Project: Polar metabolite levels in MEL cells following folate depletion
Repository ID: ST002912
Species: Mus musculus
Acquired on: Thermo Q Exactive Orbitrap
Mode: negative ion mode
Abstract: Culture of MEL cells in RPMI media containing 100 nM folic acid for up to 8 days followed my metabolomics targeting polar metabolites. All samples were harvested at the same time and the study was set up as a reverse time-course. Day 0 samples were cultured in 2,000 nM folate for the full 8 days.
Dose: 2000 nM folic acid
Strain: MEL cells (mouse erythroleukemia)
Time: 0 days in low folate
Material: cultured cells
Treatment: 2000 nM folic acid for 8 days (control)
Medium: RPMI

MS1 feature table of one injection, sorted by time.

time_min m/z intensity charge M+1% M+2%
14.22 173.180 2.6e4 - - -
14.24 154.948 1.9e5 - - -
14.24 279.070 4.5e4 - - -
14.24 127.999 4.1e4 - - -
14.24 188.021 3.3e4 - - -
14.24 373.068 3.3e4 - - -
14.27 173.958 1.5e5 - - -
14.27 137.036 7.0e4 - - -
14.27 407.146 4.2e4 - - -
14.27 173.046 2.9e4 - - -
14.27 475.164 2.8e4 - - -
14.27 277.984 2.4e4 - - -
14.29 147.030 5.3e5 1 7 -
14.29 369.200 4.6e5 1 12 -
14.29 94.993 3.1e5 - - -
14.29 117.020 2.4e5 1 8 -
14.29 236.006 1.2e5 - - -
14.29 174.955 1.1e5 - - -
14.29 178.060 9.7e4 - - -
14.29 556.976 8.0e4 - - -
14.29 295.035 7.0e4 - - -
14.29 211.061 6.8e4 - - -
14.29 257.088 5.1e4 - - -
14.29 565.295 4.0e4 - - -
14.29 288.968 3.5e4 - - -
14.29 277.145 3.1e4 - - -
14.29 116.940 3.0e4 - - -
14.29 543.311 3.0e4 - - -
14.29 400.999 2.8e4 - - -
14.29 317.026 2.4e4 - - -
14.29 209.082 2.4e4 - - -
14.32 293.177 4.4e5 - - -
14.32 347.218 3.0e5 1 12 -
14.32 105.020 2.2e5 - - -
14.32 229.063 2.1e5 1 10 13
14.32 156.078 1.7e5 - - -
14.32 521.329 1.2e5 1 27 -
14.32 114.937 3.9e4 - - -
14.32 385.175 3.8e4 - - -
14.32 309.173 3.3e4 - - -
